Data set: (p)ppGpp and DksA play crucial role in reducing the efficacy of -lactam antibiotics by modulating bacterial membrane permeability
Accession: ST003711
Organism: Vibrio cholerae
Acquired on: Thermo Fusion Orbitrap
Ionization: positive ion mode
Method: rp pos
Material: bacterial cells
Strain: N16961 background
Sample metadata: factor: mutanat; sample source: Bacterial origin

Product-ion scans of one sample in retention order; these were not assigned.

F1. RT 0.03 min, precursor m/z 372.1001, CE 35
{73.0472, 1000}|{74.0468, 151}|{74.0505, 94}|
{75.0262, 50}|{91.0578, 911}|{92.0571, 173}|
{92.0608, 102}|{268.9791, 150}|{269.9790, 214}|
{285.0104, 462}|{286.0108, 708}|{300.0640, 73}|
{355.0711, 102}|{356.0719, 797}

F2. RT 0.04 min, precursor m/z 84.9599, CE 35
{53.6897, 925}|{56.9650, 1000}|{60.7552, 864}|
{61.2642, 779}|{76.1966, 832}

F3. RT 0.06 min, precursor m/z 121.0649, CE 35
{56.9651, 433}|{66.9720, 43}|{84.9602, 1000}|
{102.9708, 98}

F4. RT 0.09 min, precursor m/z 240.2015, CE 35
{59.0268, 945}|{85.0631, 761}|{85.0665, 739}|
{191.9865, 887}|{202.8310, 1000}|{240.2014, 905}

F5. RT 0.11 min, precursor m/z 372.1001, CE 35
{61.0106, 46}|{73.0472, 1000}|{74.0468, 123}|
{74.0505, 94}|{75.0263, 46}|{91.0578, 939}|
{92.0571, 153}|{92.0608, 89}|{268.9798, 162}|
{269.9792, 236}|{285.0107, 427}|{286.0109, 683}|
{355.0715, 75}|{356.0718, 656}

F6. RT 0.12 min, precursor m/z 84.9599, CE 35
{56.4921, 1000}|{58.1927, 801}|{59.6012, 891}|
{76.1890, 787}|{77.5860, 776}|{78.2644, 873}

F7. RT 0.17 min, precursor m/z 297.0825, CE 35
{54.9285, 96}|{62.0140, 104}|{70.0063, 104}|
{73.0472, 726}|{77.0369, 110}|{91.0576, 423}|
{128.0355, 113}|{173.8621, 102}|{192.9092, 124}|
{225.0431, 294}|{265.0202, 157}|{267.0002, 947}|
{281.0520, 847}|{283.0317, 1000}

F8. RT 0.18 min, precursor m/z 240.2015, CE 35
{148.8379, 731}|{153.8074, 764}|{219.1750, 871}|
{240.2020, 1000}

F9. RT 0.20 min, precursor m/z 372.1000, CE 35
{73.0472, 1000}|{74.0468, 133}|{74.0505, 95}|
{91.0578, 779}|{92.0570, 133}|{92.0608, 85}|
{268.0006, 44}|{268.9792, 150}|{269.9795, 214}|
{285.0108, 379}|{286.0107, 584}|{300.0634, 60}|
{355.0705, 70}|{356.0718, 598}

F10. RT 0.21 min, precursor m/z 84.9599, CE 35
{55.2683, 802}|{56.9651, 1000}|{57.4388, 836}|
{61.5329, 989}

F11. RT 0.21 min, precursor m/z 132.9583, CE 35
{68.9824, 72}|{73.0652, 1000}|{86.9929, 93}|
{105.0702, 101}

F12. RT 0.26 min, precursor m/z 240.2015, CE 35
{52.0212, 986}|{88.9452, 964}|{150.0407, 983}|
{176.9561, 898}|{236.1706, 923}|{238.0987, 1000}

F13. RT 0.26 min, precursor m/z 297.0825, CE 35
{73.0472, 622}|{91.0577, 431}|{110.9944, 99}|
{127.9443, 120}|{141.0390, 113}|{176.0362, 101}|
{203.7937, 93}|{220.7479, 109}|{225.0443, 228}|
{229.0027, 116}|{265.0207, 170}|{267.0002, 782}|
{281.0521, 789}|{283.0316, 1000}

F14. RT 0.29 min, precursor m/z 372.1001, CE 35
{73.0472, 1000}|{74.0469, 161}|{74.0505, 109}|
{91.0578, 886}|{92.0572, 168}|{92.0609, 88}|
{268.0011, 55}|{268.9795, 154}|{269.9792, 208}|
{285.0108, 387}|{286.0108, 644}|{300.0635, 57}|
{355.0712, 80}|{356.0718, 643}

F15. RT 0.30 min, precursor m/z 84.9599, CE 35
{50.9907, 1000}|{63.9367, 909}|{70.0154, 819}|
{76.8783, 957}

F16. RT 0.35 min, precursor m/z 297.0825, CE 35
{54.0410, 109}|{73.0471, 693}|{91.0576, 422}|
{165.8350, 113}|{207.2125, 103}|{225.0438, 219}|
{259.8212, 103}|{265.0209, 120}|{267.0001, 958}|
{281.0522, 722}|{283.0313, 1000}

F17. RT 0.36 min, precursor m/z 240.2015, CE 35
{77.0597, 880}|{98.9546, 871}|{141.8132, 843}|
{142.0587, 799}|{173.9578, 1000}

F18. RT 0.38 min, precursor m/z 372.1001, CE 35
{73.0472, 1000}|{74.0468, 162}|{74.0505, 112}|
{91.0578, 859}|{92.0571, 138}|{92.0608, 93}|
{268.0000, 51}|{268.9796, 146}|{269.9789, 217}|
{285.0106, 412}|{286.0109, 604}|{300.0629, 66}|
{355.0706, 73}|{356.0717, 619}

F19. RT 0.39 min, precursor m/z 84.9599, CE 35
{56.9650, 1000}|{73.3239, 640}|{73.4734, 677}

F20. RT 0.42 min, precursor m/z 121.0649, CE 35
{56.9651, 365}|{84.9602, 1000}|{102.9706, 109}|
{121.0652, 57}

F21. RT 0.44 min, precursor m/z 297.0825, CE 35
{67.9284, 109}|{73.0472, 888}|{91.0576, 401}|
{192.2079, 117}|{225.0435, 270}|{265.0204, 287}|
{265.1772, 110}|{266.9998, 846}|{281.0521, 864}|
{283.0315, 1000}

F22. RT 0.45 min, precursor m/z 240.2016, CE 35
{64.0172, 900}|{64.4655, 1000}|{73.1759, 965}|
{78.8986, 852}|{82.8073, 826}|{83.2551, 923}|
{86.5691, 847}|{113.5115, 903}|{118.2900, 845}|
{206.8871, 912}|{230.4843, 958}

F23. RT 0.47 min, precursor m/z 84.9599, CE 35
{52.2292, 790}|{56.9652, 941}|{57.0599, 793}|
{60.6129, 812}|{69.8067, 873}|{73.3368, 1000}

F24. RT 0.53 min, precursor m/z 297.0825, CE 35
{72.0811, 120}|{73.0472, 704}|{77.0036, 102}|
{91.0577, 377}|{116.1323, 99}|{155.9313, 103}|
{225.0439, 191}|{265.0214, 175}|{266.9996, 913}|
{267.1358, 115}|{277.2411, 101}|{281.0522, 825}|
{283.0315, 1000}|{292.7079, 94}

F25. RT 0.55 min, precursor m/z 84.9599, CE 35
{56.9651, 1000}|{62.8956, 82}|{74.9096, 100}|
{79.9020, 98}|{84.9600, 252}

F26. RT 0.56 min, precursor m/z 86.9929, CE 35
{51.7105, 591}|{53.8724, 687}|{61.7862, 658}|
{69.0701, 1000}|{72.6246, 604}|{81.2542, 681}|
{86.9930, 729}

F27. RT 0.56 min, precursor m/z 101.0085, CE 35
{55.0544, 1000}|{57.0701, 508}|{59.0495, 808}

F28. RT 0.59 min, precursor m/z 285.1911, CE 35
{61.0517, 122}|{63.9617, 154}|{68.9459, 143}|
{72.0810, 167}|{80.9483, 1000}|{90.9770, 324}|
{94.0373, 155}

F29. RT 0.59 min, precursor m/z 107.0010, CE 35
{51.0668, 646}|{60.9453, 775}|{81.0396, 789}|
{107.0010, 1000}

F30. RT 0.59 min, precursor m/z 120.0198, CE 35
{50.0477, 858}|{79.0479, 991}|{86.0499, 997}|
{91.0035, 1000}|{94.9649, 834}

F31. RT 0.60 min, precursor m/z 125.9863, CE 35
{56.0636, 741}|{61.4069, 866}|{69.9231, 1000}|
{70.2084, 758}|{77.4930, 703}|{88.3826, 825}|
{94.8163, 792}

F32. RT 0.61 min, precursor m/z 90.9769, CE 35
{62.9821, 1000}|{73.0845, 176}|{82.8876, 115}

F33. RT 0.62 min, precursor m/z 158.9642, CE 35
{90.9772, 1000}

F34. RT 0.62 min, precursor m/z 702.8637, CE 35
{80.9483, 285}|{82.9453, 111}|{90.9771, 704}|
{96.9223, 169}|{98.9193, 126}|{112.8962, 144}|
{158.9647, 597}|{216.9236, 186}|{226.9522, 1000}|
{234.8944, 106}|{242.9258, 67}|{294.9402, 70}|
{362.9277, 457}|{430.9154, 256}

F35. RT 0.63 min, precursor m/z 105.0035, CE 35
{95.5417, 976}|{99.0041, 1000}

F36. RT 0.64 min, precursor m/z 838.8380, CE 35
{80.9483, 976}|{82.9450, 233}|{90.9771, 269}|
{96.9222, 1000}|{98.9193, 434}|{112.8962, 919}|
{114.8935, 357}|{206.8950, 366}|{208.8911, 165}|
{216.9236, 498}|{218.9207, 147}|{254.8244, 200}|
{256.8212, 200}|{266.8505, 155}

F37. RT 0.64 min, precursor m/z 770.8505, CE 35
{80.9483, 1000}|{82.9453, 245}|{90.9770, 225}|
{96.9223, 722}|{98.9194, 318}|{112.8962, 533}|
{114.8937, 221}|{196.8652, 165}|{206.8944, 329}|
{208.8913, 159}|{216.9233, 437}|{254.8244, 142}|
{256.8216, 221}|{392.7978, 157}

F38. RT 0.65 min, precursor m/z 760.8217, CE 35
{80.9482, 532}|{82.9452, 156}|{96.9223, 1000}|
{98.9194, 414}|{112.8962, 873}|{114.8936, 381}|
{244.8716, 117}|{254.8252, 134}|{258.8179, 111}|
{270.7991, 174}|{272.7953, 196}|{274.7927, 129}|
{286.7728, 112}|{400.7404, 142}

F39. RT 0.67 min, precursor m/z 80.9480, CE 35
{79.0546, 276}|{80.9483, 1000}

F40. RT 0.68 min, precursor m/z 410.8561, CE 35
{52.0496, 863}|{62.4041, 931}|{70.1651, 833}|
{88.5383, 816}|{112.4116, 872}|{114.1767, 790}|
{124.7474, 887}|{137.0252, 841}|{150.4024, 995}|
{182.6010, 880}|{276.9850, 1000}

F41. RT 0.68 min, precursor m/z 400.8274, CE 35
{80.9481, 452}|{82.9451, 294}|{85.1195, 250}|
{96.9220, 491}|{123.0318, 271}|{136.0622, 471}|
{164.9304, 1000}|{175.7958, 305}|{214.0067, 571}|
{244.2216, 297}|{250.0932, 358}|{251.0975, 479}

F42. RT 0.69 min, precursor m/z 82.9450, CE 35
{50.4173, 354}|{51.0542, 389}|{54.1140, 394}|
{54.2821, 393}|{61.5159, 403}|{66.8600, 415}|
{79.0994, 427}|{82.9452, 1000}

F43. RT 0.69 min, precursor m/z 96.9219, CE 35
{55.3441, 940}|{55.3456, 990}|{56.3428, 1000}|
{64.6784, 980}|{81.0729, 909}|{89.0546, 937}

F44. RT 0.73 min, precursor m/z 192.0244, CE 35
{62.9821, 1000}|{133.0025, 144}|{174.0141, 457}|
{174.9981, 527}|{192.0250, 774}

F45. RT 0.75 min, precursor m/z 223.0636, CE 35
{112.0512, 1000}

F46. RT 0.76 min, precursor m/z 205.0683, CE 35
{52.9040, 99}|{56.0765, 108}|{70.0655, 105}|
{81.0699, 141}|{84.0448, 104}|{93.0703, 125}|
{95.0859, 146}|{121.1015, 200}|{131.0862, 243}|
{135.1176, 109}|{205.0691, 1000}

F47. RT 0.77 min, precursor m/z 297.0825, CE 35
{73.0471, 616}|{86.9002, 77}|{91.0576, 236}|
{194.8829, 88}|{208.8243, 86}|{225.0435, 257}|
{265.0211, 187}|{266.9998, 937}|{271.7815, 99}|
{281.0528, 646}|{283.0317, 1000}

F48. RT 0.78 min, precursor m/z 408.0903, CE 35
{50.0536, 324}|{64.0006, 299}|{64.0349, 269}|
{84.0448, 583}|{130.0505, 535}|{148.0609, 1000}|
{149.9802, 326}|{149.9962, 372}|{150.0060, 342}|
{291.7528, 325}|{338.7618, 266}|{377.9951, 286}

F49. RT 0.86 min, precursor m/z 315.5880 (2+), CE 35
{72.0812, 377}|{84.0812, 81}|{97.0290, 45}|
{136.0623, 1000}|{137.0655, 42}|{150.0918, 86}|
{168.1024, 50}|{248.0690, 40}|{266.0798, 182}|
{283.1060, 69}|{348.0717, 112}

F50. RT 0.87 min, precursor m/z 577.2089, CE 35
{75.8864, 428}|{91.0489, 469}|{136.0623, 595}|
{149.9540, 589}|{149.9815, 644}|{149.9899, 428}|
{149.9996, 435}|{217.0833, 1000}|{251.0457, 577}|
{271.9254, 529}|{341.0256, 485}|{481.6897, 617}

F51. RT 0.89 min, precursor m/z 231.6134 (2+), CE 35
{55.0545, 55}|{82.0656, 439}|{84.0447, 118}|
{90.0552, 71}|{128.0712, 1000}|{130.0503, 53}|
{173.0930, 195}|{173.5352, 98}|{174.1286, 52}|
{199.1085, 249}|{239.1039, 113}|{244.1300, 103}|
{262.1404, 274}|{302.1360, 71}

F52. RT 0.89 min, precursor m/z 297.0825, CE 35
{73.0472, 701}|{91.0576, 450}|{219.0660, 111}|
{225.0437, 323}|{265.0199, 164}|{266.9992, 867}|
{267.0886, 107}|{281.0518, 678}|{283.0314, 1000}

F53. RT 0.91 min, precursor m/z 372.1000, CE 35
{61.0106, 51}|{73.0472, 1000}|{74.0468, 141}|
{74.0505, 93}|{91.0578, 948}|{92.0572, 124}|
{92.0610, 78}|{268.9790, 142}|{269.9793, 191}|
{285.0107, 444}|{286.0108, 688}|{300.0631, 59}|
{355.0706, 90}|{356.0719, 743}

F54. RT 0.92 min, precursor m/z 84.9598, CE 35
{63.3990, 1000}|{75.2539, 917}|{76.5540, 886}|
{77.6259, 798}

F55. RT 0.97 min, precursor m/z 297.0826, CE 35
{73.0472, 688}|{91.0577, 442}|{202.2151, 103}|
{225.0434, 197}|{265.0209, 217}|{267.0006, 831}|
{270.1568, 115}|{281.0520, 775}|{283.0313, 1000}|
{288.6822, 123}

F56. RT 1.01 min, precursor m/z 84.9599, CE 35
{54.1378, 961}|{55.1226, 884}|{78.4834, 1000}

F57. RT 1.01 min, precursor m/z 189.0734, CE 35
{52.0638, 137}|{55.0545, 143}|{72.0810, 311}|
{79.8892, 106}|{98.8520, 125}|{114.9108, 107}|
{142.0508, 115}|{151.9247, 112}|{172.0977, 297}|
{189.0740, 1000}

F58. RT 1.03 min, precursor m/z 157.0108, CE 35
{61.0110, 58}|{63.9981, 153}|{79.0217, 1000}

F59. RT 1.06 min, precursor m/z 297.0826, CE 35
{73.0472, 733}|{73.0926, 117}|{91.0576, 485}|
{94.0779, 135}|{147.0338, 111}|{225.0429, 377}|
{265.0206, 144}|{267.0001, 1000}|{281.0518, 765}|
{283.0314, 911}

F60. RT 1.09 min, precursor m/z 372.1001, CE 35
{73.0472, 1000}|{74.0464, 137}|{74.0505, 129}|
{91.0578, 909}|{92.0570, 163}|{92.0608, 56}|
{268.0007, 55}|{268.9793, 157}|{269.9792, 197}|
{285.0107, 453}|{286.0108, 706}|{300.0621, 69}|
{355.0715, 74}|{356.0717, 675}
